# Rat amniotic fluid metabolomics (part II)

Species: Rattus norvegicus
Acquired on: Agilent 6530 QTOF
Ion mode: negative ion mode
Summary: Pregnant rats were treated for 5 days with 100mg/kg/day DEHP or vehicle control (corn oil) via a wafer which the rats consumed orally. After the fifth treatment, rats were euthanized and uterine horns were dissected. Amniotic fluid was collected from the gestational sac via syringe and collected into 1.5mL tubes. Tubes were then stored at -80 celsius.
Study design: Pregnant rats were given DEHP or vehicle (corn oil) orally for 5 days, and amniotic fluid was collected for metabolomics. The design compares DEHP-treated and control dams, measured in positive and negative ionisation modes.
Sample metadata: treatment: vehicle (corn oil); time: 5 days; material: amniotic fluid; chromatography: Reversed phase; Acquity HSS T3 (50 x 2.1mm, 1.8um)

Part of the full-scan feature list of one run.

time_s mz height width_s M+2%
989 207.932 1.6e3 47 -
990 178.969 1.2e3 8 -
992 372.899 1.1e3 5 -
994 134.865 2.2e3 147 -
994 229.146 1.2e3 5 -
994 234.911 8.8e2 32 -
995 267.115 1.6e3 3 -
995 178.973 1.3e3 19 -
995 225.067 1.6e3 5 -
998 146.936 1.4e3 48 -
998 233.860 9.6e2 5 -
998 257.821 1.0e3 4 -
998 316.946 8.1e2 30 -
1001 238.931 1.0e3 52 -
1001 152.980 1.0e3 7 -
1003 211.916 1.1e3 14 -
1004 180.900 8.3e2 24 -
1004 283.262 9.6e2 16 -
1005 119.945 8.5e2 20 -
1006 238.929 9.0e2 8 -
1007 288.620 9.4e2 42 -
1007 161.045 8.1e2 42 -
1008 221.843 1.2e3 51 -
1009 257.819 1.3e3 37 -
1010 154.987 9.8e2 10 -
1010 136.895 9.0e2 14 -
1012 249.149 8.6e2 5 -
1013 239.081 8.5e2 7 -
1014 269.841 9.8e2 44 -
1015 207.930 1.3e3 11 -
1016 173.928 1.2e3 4 -
1016 446.904 8.1e2 37 -
1017 239.128 2.7e3 5 -
1017 178.968 1.2e3 8 -
1017 233.863 1.2e3 25 -
1018 207.934 1.3e3 5 -
1018 201.149 1.5e3 11 -
1018 192.928 8.1e2 2 -
1019 154.991 9.9e2 3 -
1019 279.613 8.8e2 4 -
1020 239.079 8.9e2 10 -
1021 239.903 9.6e2 47 -
1022 207.932 1.4e3 38 -
1023 295.112 9.2e2 5 -
1024 178.969 1.1e3 3 -
1024 238.929 8.9e2 5 -
1025 230.955 1.1e3 92 -
1025 215.166 1.1e3 20 -
1025 146.939 1.2e3 3 -
1026 239.084 1.0e3 10 -
1028 235.924 1.3e3 87 -
1028 240.919 8.1e2 8 -
1029 233.866 1.1e3 6 -
1029 265.851 1.7e3 70 -
1030 372.898 1.0e3 4 -
1031 347.187 1.6e3 5 -
1031 439.153 1.0e3 5 -
1031 429.124 1.0e3 5 -
1031 203.885 9.2e2 16 -
1031 362.873 8.3e2 7 -
1033 255.078 2.3e3 6 44
1033 178.970 1.3e3 13 -
1033 233.862 9.2e2 12 -
1034 146.936 1.5e3 11 -
1034 187.875 8.8e2 73 -
1034 372.901 1.3e3 146 -
1036 316.946 8.2e2 24 -
1037 192.926 8.1e2 6 -
1039 239.083 1.0e3 11 -
1039 377.159 1.8e3 6 -
1040 420.250 1.8e3 5 -
1041 249.151 1.8e3 3 -
1041 146.934 1.1e3 5 -
1041 129.974 1.1e3 70 -
1041 513.189 1.2e3 5 43
1041 503.160 1.1e3 4 65
1041 239.901 8.2e2 5 -
1042 194.081 1.2e3 6 -
1043 211.918 9.0e2 58 -
1044 368.891 8.3e2 38 -
1045 361.163 1.2e3 5 -
1045 248.961 2.3e3 369 -
1045 361.167 1.2e3 5 -
1045 154.998 9.8e2 9 -
1046 294.884 8.3e2 92 -
1046 221.843 1.0e3 4 -
1047 238.928 9.7e2 4 -
1047 306.918 8.2e2 5 -
1048 269.840 1.1e3 27 -
1048 267.849 1.4e3 38 -
1048 215.869 1.4e3 28 -
1049 152.979 1.4e3 212 -
1049 136.862 8.3e2 15 -
1050 207.934 1.2e3 5 -
1050 248.962 2.1e3 5 -
1050 238.933 9.3e2 10 -
1051 429.125 9.6e2 4 -
1051 531.307 1.1e3 3 53
1052 541.339 1.7e3 5 -
1053 221.843 1.3e3 43 -
1053 230.955 1.3e3 30 -
1053 300.903 1.2e3 107 -
1053 136.893 9.2e2 11 -
1054 239.081 8.8e2 9 -
1055 372.898 1.4e3 5 -
1055 129.936 1.3e3 21 -
1055 235.857 8.9e2 9 -
1055 231.930 8.2e2 13 -
1056 279.867 1.2e3 7 -
1056 203.885 8.8e2 15 -
1057 280.622 9.7e2 21 -
1057 113.081 8.6e2 237 -
1058 192.928 8.3e2 48 -
1058 385.215 1.3e3 4 -
1059 417.225 1.6e3 5 -
1059 178.967 1.1e3 9 -
1061 279.868 1.5e3 3 -
1061 361.163 1.5e3 5 -
1061 207.934 1.3e3 3 -
1062 238.933 8.3e2 7 -
1062 128.952 8.2e2 9 -
1062 172.867 8.2e2 22 -
1063 279.865 8.8e2 5 -
1063 257.819 1.3e3 30 -
1063 279.615 1.1e3 11 -
1064 187.875 8.3e2 22 -
1065 281.863 1.1e3 45 -
1066 255.820 1.3e3 7 -
1067 508.874 9.8e2 59 -
1068 279.867 1.2e3 19 -
1069 207.932 1.4e3 14 -
1069 281.865 8.7e2 9 -
1069 235.858 8.6e2 20 -
1069 178.971 1.1e3 11 -
1070 229.876 8.5e2 11 -
1071 217.865 1.2e3 30 -
1071 258.054 9.8e2 15 -
1071 211.918 9.5e2 35 -
1072 219.846 1.4e3 6 -
1072 132.942 9.6e2 17 -
1074 152.978 1.2e3 28 -
1074 136.894 9.1e2 5 -
1074 281.128 8.7e2 5 -
1076 238.931 1.2e3 70 -
1078 215.165 1.6e3 49 -
1078 175.959 1.2e3 133 -
1079 525.343 1.7e3 5 -
1079 146.936 1.4e3 14 -
1079 885.552 9.4e2 40 -
1080 225.064 2.1e3 6 -
1081 288.620 1.1e3 28 -
1081 238.579 9.2e2 49 -
1081 309.171 1.1e3 7 -
1082 207.932 1.2e3 8 -
1082 235.925 1.1e3 30 -
1083 232.915 2.0e3 168 -
1083 316.948 9.5e2 44 -
1083 128.955 8.2e2 3 -
1084 239.903 9.8e2 14 -
1084 217.866 1.0e3 34 -
1085 207.935 1.1e3 6 -
1085 178.964 1.1e3 8 -
1085 129.974 9.5e2 36 -
1085 229.874 8.2e2 4 -
1086 230.955 8.7e2 7 -
1087 119.944 8.8e2 33 -
1087 239.081 8.9e2 20 -
1088 154.987 9.9e2 6 -
1089 215.870 1.7e3 97 -
1089 136.861 8.5e2 24 -
1089 281.125 8.4e2 5 -
1090 134.891 1.9e3 147 -
1090 267.850 9.8e2 12 -
1090 132.943 8.5e2 15 -
1090 263.166 8.9e2 5 -
1091 265.852 1.6e3 113 -
1091 294.883 9.8e2 13 -
1091 118.928 8.1e2 13 -
1091 221.846 1.1e3 4 -
1092 178.965 1.1e3 13 -
1093 229.877 1.0e3 12 -
1094 531.309 2.5e3 5 35
1094 146.935 1.3e3 8 -
1094 113.989 1.0e3 24 -
1094 288.619 8.8e2 19 -
1094 279.612 8.1e2 12 -
1095 158.977 8.1e2 14 -
1095 221.946 3.0e3 462 -
1095 215.868 1.5e3 6 -
1096 205.840 2.3e3 140 -
1096 134.882 1.8e3 7 -
1096 368.889 9.8e2 75 -
1096 230.957 8.7e2 10 -
1096 271.834 8.3e2 49 -
1096 178.969 8.1e2 4 -
1099 231.931 8.3e2 32 -
1099 234.911 8.2e2 19 -
1100 207.932 1.2e3 16 -
1100 345.208 8.5e2 5 -
1101 230.955 9.5e2 20 -
1101 227.165 1.1e3 7 -
1102 258.056 8.4e2 8 -
1102 128.951 8.3e2 12 -
1103 631.241 1.5e3 5 -
1103 136.894 9.3e2 7 -
1103 257.049 8.9e2 4 -
1104 230.958 8.6e2 5 -
1104 232.917 1.7e3 8 -
1104 287.079 8.8e2 5 -
1104 239.904 8.4e2 17 -
1105 280.623 1.5e3 39 -
1105 288.621 1.0e3 12 -
1105 211.920 8.3e2 4 -
1106 192.930 1.1e3 6 -
1106 316.947 8.1e2 36 -
1106 241.147 1.0e3 4 -
1107 170.942 1.0e3 97 -
1107 211.917 9.9e2 15 -
1107 229.181 9.6e2 7 -
1108 175.957 9.3e2 5 -
1108 239.082 9.1e2 3 -
1108 235.857 8.8e2 23 -
1109 134.865 1.9e3 25 -
1109 104.954 1.4e3 231 -
1109 208.099 1.0e3 5 -
1109 129.971 8.8e2 14 -
1109 362.875 8.3e2 10 -
1109 175.073 8.2e2 14 -
1109 267.848 1.0e3 10 -
1110 146.936 1.1e3 19 -
1110 136.893 1.0e3 6 -
1110 136.861 8.3e2 6 -
1111 192.925 8.4e2 5 -
1113 217.867 1.2e3 3 -
1113 310.930 2.8e3 488 -
1114 267.851 8.2e2 6 -
1114 132.945 8.1e2 5 -
1114 270.207 1.2e3 5 -
1114 128.950 9.7e2 8 -
1114 288.618 8.5e2 7 -
1115 207.931 1.4e3 11 -
1115 281.867 1.0e3 4 -
1115 178.968 9.5e2 14 -
1115 113.081 8.3e2 86 -
1116 300.903 1.3e3 29 -
1116 152.979 1.3e3 41 -
1116 283.112 1.2e3 14 -
1117 531.310 2.3e3 5 44
1117 229.874 8.6e2 5 -
1118 187.874 8.4e2 70 -
1119 431.221 1.7e3 4 -
1119 395.244 1.4e3 5 -
1121 154.987 1.1e3 5 -
1122 239.083 1.1e3 18 -
1123 235.924 9.8e2 22 -
1123 288.620 9.5e2 29 -
1123 249.113 8.5e2 7 -
1123 230.955 9.0e2 40 -
1124 136.896 1.0e3 6 -
1124 283.112 9.3e2 5 -
1125 269.843 9.5e2 7 -
1125 257.817 1.4e3 7 -
1125 154.990 1.1e3 3 -
1125 279.614 8.6e2 22 -
1126 132.944 1.1e3 8 -
1126 207.931 1.0e3 9 -
1127 368.894 8.5e2 6 -
1127 238.578 8.4e2 18 -
1127 291.159 1.1e3 5 -
1128 219.847 1.7e3 56 -
1128 267.849 1.2e3 29 -
1129 349.166 3.1e3 4 -
1129 239.081 9.2e2 6 -
1130 154.987 1.0e3 5 -
1130 393.228 2.4e3 4 -
1130 329.850 9.6e2 43 -
1131 372.901 1.7e3 93 -
1131 128.951 1.0e3 35 -
1132 203.886 1.0e3 56 -
1133 215.166 1.0e3 7 -
1133 225.066 2.1e3 151 -
1134 134.892 2.0e3 7 -
1134 178.964 1.1e3 6 -
1134 281.864 1.0e3 46 -
1135 316.947 9.9e2 14 -
1135 221.842 9.5e2 8 -
1136 306.922 8.9e2 7 -
1136 609.326 1.8e3 5 -
1137 627.284 2.3e3 5 20
1137 215.163 9.8e2 14 -
1137 132.943 9.0e2 10 -
1138 235.858 9.3e2 40 -
1138 464.302 1.0e3 4 -
1139 279.866 1.5e3 90 -
1139 269.840 1.1e3 30 -
1139 207.836 2.1e3 177 -
1141 134.892 2.0e3 5 -
1141 114.933 8.7e2 13 -
1141 316.945 9.8e2 5 -
1142 162.839 1.8e3 279 -
1142 219.846 1.4e3 3 -
1143 239.081 1.1e3 9 -
1143 234.909 9.6e2 5 -
1143 134.884 2.2e3 8 -
1143 219.848 1.4e3 19 -
1143 281.866 9.6e2 11 -
1144 217.863 1.1e3 4 -
1144 387.286 8.8e2 6 -
1145 257.819 1.5e3 70 -
1145 238.579 8.8e2 16 -
1146 224.564 1.8e3 58 -
1146 440.888 1.2e3 171 -
1146 956.975 8.8e2 66 -
1146 281.862 8.5e2 5 -
1147 134.892 2.1e3 3 -
1147 136.862 8.7e2 12 -
1147 176.958 8.1e2 8 -
1147 136.890 1.1e3 3 -
1148 279.614 1.0e3 31 -
1148 239.085 9.0e2 6 -
1148 280.625 1.1e3 4 -
1148 178.964 8.3e2 4 -
1149 269.838 9.8e2 6 -
1149 294.887 8.1e2 3 -
1150 132.946 9.2e2 9 -
1150 257.821 1.2e3 7 -
1150 273.173 9.4e2 4 -
1150 316.946 9.3e2 14 -
1151 154.985 1.2e3 5 -
1151 145.086 9.1e2 5 -
1152 134.864 1.9e3 3 -
1152 267.850 9.9e2 7 -
1153 257.178 1.3e3 4 -
1153 257.176 1.7e3 6 -
1154 239.904 9.0e2 16 -
1155 239.083 1.1e3 5 -
1156 267.845 1.1e3 4 -
1156 125.873 8.6e2 116 -
1156 294.886 8.9e2 5 -
1156 119.944 8.2e2 23 -
1157 232.915 2.3e3 215 -
1157 136.892 1.2e3 11 -
1157 180.899 9.3e2 12 -
1157 282.100 9.1e2 4 -
1158 136.896 1.2e3 4 -
1158 234.912 8.2e2 14 -
1159 235.923 9.4e2 12 -
1160 146.934 1.3e3 50 -
1160 207.930 1.2e3 6 -
1160 329.850 8.8e2 25 -
1160 368.889 1.1e3 99 -
1161 235.922 8.3e2 13 -
1161 300.902 1.2e3 45 -
1162 271.835 9.9e2 87 -
1162 523.327 1.1e3 5 -
1162 255.232 8.9e2 32 -
1162 316.946 8.8e2 45 -
1163 229.180 1.4e3 38 -
1163 132.943 1.0e3 9 -
1163 235.858 1.0e3 19 -
1163 129.973 9.7e2 76 -
1163 190.927 1.3e3 4 -
1163 239.083 1.3e3 11 -
1164 207.934 1.0e3 9 -
1165 238.931 1.3e3 48 -
1165 244.970 8.2e2 8 -
1166 231.931 8.8e2 21 -
1166 221.843 1.3e3 66 -
1166 136.893 1.1e3 8 -
1167 170.870 1.1e3 99 -
1167 134.885 2.5e3 16 -
1167 164.836 8.6e2 13 -
1168 146.932 1.3e3 16 -
1168 187.875 8.6e2 26 -
1168 178.960 8.9e2 8 -
1169 160.842 1.9e3 319 -
1169 201.889 1.5e3 102 -
1169 294.884 9.9e2 49 -
1169 215.164 9.9e2 6 -
1169 238.579 9.8e2 8 -
1171 134.887 2.5e3 5 -
1172 136.889 1.1e3 3 -
1173 995.661 1.9e3 5 46
1173 542.329 9.8e2 5 -
1173 230.956 8.1e2 25 -
1173 215.871 1.5e3 4 -
1174 211.918 1.2e3 64 -
1174 235.924 8.6e2 13 -
1175 235.859 1.0e3 41 -
1176 132.943 1.5e3 11 -
1176 221.843 1.1e3 5 -
1177 219.845 1.3e3 7 -
1177 238.078 2.7e3 227 -
1177 440.889 1.4e3 45 -
1177 207.929 1.0e3 3 -
1178 134.864 2.2e3 12 -
1178 269.840 1.2e3 30 -
1178 265.854 1.4e3 6 -
1178 178.962 9.2e2 17 -
1179 280.622 1.9e3 62 -
